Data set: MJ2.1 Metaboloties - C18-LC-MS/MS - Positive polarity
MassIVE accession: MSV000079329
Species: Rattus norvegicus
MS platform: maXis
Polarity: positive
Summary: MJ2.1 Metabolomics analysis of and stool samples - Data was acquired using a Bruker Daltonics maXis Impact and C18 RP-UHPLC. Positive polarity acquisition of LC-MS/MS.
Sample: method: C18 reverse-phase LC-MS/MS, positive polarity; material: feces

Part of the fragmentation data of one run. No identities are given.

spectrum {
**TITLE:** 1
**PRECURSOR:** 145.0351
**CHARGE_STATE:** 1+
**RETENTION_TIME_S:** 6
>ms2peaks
56.965/5, 84.960/100, 97.008/6, 102.970/31, 120.981/19
121.966/6, 122.019/72
}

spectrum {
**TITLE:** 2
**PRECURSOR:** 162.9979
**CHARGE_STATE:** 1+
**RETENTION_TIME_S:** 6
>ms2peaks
80.945/10, 84.960/48, 98.955/4, 102.970/13, 105.033/5
116.966/54, 120.981/9, 134.012/5, 138.985/5, 139.982/100
140.030/21, 140.982/5, 143.997/4
}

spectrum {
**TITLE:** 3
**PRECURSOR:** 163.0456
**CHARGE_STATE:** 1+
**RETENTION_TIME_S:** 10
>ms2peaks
80.945/14, 84.960/55, 98.955/5, 102.970/15, 105.033/6
116.966/52, 120.981/10, 134.012/4, 138.986/3, 139.982/100
140.030/22, 140.982/6, 143.997/4, 163.046/12
}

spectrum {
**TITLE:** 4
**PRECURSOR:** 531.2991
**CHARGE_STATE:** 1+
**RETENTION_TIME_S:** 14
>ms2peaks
84.960/15, 204.933/17, 214.918/17, 216.951/16, 218.984/6
232.928/100, 234.962/32, 250.939/59, 254.932/6, 256.931/6
274.941/18, 276.939/20, 290.917/16, 362.886/11, 372.945/6
388.925/27, 389.923/12, 390.920/15, 404.899/17, 406.898/18
484.893/11, 502.866/12
}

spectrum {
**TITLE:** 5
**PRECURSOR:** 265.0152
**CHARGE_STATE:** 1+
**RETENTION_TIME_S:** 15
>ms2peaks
84.081/3, 98.975/10, 116.986/6, 122.071/31, 144.048/8
144.981/6, 158.997/10, 162.992/9, 177.007/8, 190.989/10
200.973/9, 218.984/100, 219.985/11, 242.000/7
}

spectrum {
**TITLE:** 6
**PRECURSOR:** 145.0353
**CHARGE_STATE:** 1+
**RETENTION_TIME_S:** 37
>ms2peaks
56.965/5, 72.081/6, 84.960/100, 85.963/3, 97.008/7
100.112/4, 102.970/28, 120.981/18, 121.966/5, 122.019/86
}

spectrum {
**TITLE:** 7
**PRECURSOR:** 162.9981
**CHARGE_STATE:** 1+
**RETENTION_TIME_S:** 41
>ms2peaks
80.945/13, 84.960/48, 98.956/4, 102.970/14, 105.034/5
116.966/49, 120.981/8, 134.013/3, 138.987/4, 139.982/100
140.030/24, 140.983/5
}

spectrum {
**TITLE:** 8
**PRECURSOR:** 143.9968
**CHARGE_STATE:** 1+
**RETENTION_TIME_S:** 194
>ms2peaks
56.965/11, 70.013/7, 79.018/52, 84.960/100, 88.023/42
97.008/5, 102.970/31, 120.024/7, 120.981/19, 121.966/7
122.019/38, 134.013/4
}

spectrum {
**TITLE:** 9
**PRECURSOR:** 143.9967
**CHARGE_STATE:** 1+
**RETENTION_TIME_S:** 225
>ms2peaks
56.965/15, 70.013/9, 79.018/89, 84.960/100, 88.023/67
97.008/5, 97.028/3, 102.970/29, 120.024/8, 120.981/19
121.966/12, 122.019/46, 134.013/5
}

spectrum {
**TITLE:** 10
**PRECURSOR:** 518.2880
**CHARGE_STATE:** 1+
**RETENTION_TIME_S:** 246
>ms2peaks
62.884/2, 70.065/3, 85.064/2, 142.922/2, 161.134/3
228.778/3, 301.687/2, 318.158/3, 339.355/3, 408.023/3
430.208/3, 454.293/41, 455.231/5, 499.308/4, 518.290/100
}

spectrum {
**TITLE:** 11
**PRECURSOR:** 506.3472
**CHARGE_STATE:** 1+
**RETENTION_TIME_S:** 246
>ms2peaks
55.055/5, 86.097/6, 95.086/6, 101.060/6, 107.049/5
107.085/7, 109.101/22, 119.085/7, 121.064/7, 121.101/7
123.117/5, 145.101/5, 147.116/6, 159.118/7, 173.132/8
195.029/8, 297.075/6, 391.116/7, 463.226/5, 487.304/20
488.338/19, 506.354/100
}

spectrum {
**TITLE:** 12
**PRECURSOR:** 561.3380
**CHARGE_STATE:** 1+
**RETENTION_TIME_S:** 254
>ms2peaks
70.065/5, 116.070/14, 140.068/4, 158.957/4, 473.402/4
486.761/4, 543.325/7, 561.343/100
}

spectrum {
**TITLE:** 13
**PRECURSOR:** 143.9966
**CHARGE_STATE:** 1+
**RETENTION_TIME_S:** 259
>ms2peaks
56.965/16, 70.013/11, 79.018/100, 84.960/43, 88.023/76
97.028/5, 102.970/14, 120.024/3, 120.981/6, 121.966/15
122.019/24
}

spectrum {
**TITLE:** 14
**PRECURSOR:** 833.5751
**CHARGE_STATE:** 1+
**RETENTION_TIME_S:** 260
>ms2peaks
157.101/3, 159.117/3, 175.036/3, 197.134/3, 211.149/8
311.201/3, 325.252/4, 335.237/19, 343.264/4, 353.248/85
354.251/4, 355.264/13, 371.258/100, 372.262/9, 389.269/19
407.279/4
}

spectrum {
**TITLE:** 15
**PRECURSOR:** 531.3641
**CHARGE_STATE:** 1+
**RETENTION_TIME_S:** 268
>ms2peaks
78.968/2, 95.086/2, 111.061/2, 172.056/2, 283.105/3
344.746/3, 345.242/4, 363.250/4, 385.219/2, 423.251/3
445.228/3, 463.236/5, 469.747/3, 485.046/3, 525.275/3
531.370/100
}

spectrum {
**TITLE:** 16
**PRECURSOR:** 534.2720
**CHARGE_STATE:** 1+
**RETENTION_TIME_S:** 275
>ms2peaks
81.070/4, 95.086/4, 107.085/4, 109.101/5, 140.068/4
411.220/4, 429.231/19, 447.241/62, 463.288/4, 465.252/100
466.256/12, 483.263/6, 493.246/5, 511.258/29
}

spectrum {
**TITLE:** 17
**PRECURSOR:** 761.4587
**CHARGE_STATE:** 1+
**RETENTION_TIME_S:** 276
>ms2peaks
337.177/21, 353.173/100, 354.176/11, 355.189/57, 355.247/3
400.091/3, 411.250/3, 428.247/3, 429.263/25, 430.264/14
431.278/28
}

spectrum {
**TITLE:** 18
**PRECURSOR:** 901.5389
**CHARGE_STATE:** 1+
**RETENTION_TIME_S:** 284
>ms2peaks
429.231/4, 447.240/23, 465.253/100, 466.256/10, 483.262/8
855.530/14
}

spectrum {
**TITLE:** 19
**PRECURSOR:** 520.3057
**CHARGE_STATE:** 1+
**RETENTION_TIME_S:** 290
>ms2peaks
56.037/4, 69.070/5, 93.070/5, 109.101/8, 121.101/7
123.117/5, 128.998/4, 133.100/5, 200.087/5, 236.978/5
261.800/5, 485.335/7, 511.314/5, 520.306/100
}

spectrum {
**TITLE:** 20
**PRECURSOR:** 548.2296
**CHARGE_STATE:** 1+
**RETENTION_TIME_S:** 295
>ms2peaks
140.068/62, 205.885/3, 395.167/4, 397.184/9, 407.168/4
425.177/12, 443.188/22, 461.198/100, 462.202/13, 479.210/23
502.225/3, 507.202/18, 525.212/4, 529.347/9
}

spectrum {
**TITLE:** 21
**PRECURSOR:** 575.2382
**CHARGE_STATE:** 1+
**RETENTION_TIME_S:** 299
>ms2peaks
83.086/5, 126.091/4, 166.086/3, 202.086/3, 270.075/5
304.116/4, 312.086/9, 330.097/65, 331.100/4, 450.155/100
451.157/12, 575.238/21
}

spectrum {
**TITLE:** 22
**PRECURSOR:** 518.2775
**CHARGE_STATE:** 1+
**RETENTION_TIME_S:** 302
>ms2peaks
57.043/4, 57.081/4, 75.899/4, 130.984/4, 135.116/5
215.080/5, 271.199/5, 395.227/6, 413.236/26, 431.245/59
449.256/100, 450.265/7, 467.269/82, 468.270/7, 495.262/22
}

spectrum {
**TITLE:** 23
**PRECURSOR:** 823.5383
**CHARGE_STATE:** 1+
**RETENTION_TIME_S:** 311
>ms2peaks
286.306/3, 384.169/3, 413.236/15, 414.246/4, 415.282/4
431.246/63, 449.257/100, 450.259/6, 452.236/3
}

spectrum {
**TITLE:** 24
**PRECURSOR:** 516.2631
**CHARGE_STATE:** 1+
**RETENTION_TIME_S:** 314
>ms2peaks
429.230/22, 447.242/100, 448.242/11, 465.253/71, 466.257/5
493.247/14, 497.330/3
}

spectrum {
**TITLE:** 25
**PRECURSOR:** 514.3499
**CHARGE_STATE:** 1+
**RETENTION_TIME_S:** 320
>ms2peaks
97.948/2, 109.101/2, 145.972/2, 264.723/2, 326.205/2
345.240/2, 348.386/2, 395.226/2, 396.227/2, 406.393/1
406.915/2, 413.237/14, 414.238/8, 431.247/25, 432.247/11
449.258/10, 450.262/8, 467.268/7, 468.271/3, 477.781/2
497.320/2, 514.352/100
}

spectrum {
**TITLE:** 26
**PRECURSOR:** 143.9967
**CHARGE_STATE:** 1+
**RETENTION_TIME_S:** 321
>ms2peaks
56.965/16, 62.929/7, 70.013/12, 79.018/100, 84.960/28
88.023/77, 97.028/4, 102.970/9, 120.981/5, 121.966/42
122.019/13
}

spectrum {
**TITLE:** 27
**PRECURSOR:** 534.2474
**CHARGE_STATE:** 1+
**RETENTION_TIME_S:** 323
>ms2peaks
63.017/5, 97.029/5, 140.068/12, 409.183/13, 411.197/100
412.197/8, 429.209/88, 430.208/13, 446.207/44, 447.217/53
449.203/11, 465.252/38, 466.259/8, 471.270/6, 488.268/11
493.223/25
}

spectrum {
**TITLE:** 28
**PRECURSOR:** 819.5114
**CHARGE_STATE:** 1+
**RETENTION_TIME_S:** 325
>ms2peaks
429.240/100, 430.242/12, 447.243/27, 465.253/12, 819.502/12
}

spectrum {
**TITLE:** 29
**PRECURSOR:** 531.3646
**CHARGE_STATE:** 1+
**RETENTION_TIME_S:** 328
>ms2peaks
118.086/100, 140.068/83, 141.072/6, 191.988/6, 289.229/6
445.224/7, 455.150/6, 461.199/10, 462.201/12, 485.171/8
513.355/10, 531.362/84
}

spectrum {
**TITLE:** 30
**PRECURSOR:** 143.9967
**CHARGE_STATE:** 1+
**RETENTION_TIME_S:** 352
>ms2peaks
56.965/15, 62.929/5, 70.013/11, 79.018/100, 84.960/18
88.023/74, 97.028/4, 102.970/6, 120.981/3, 121.966/31
122.019/7
}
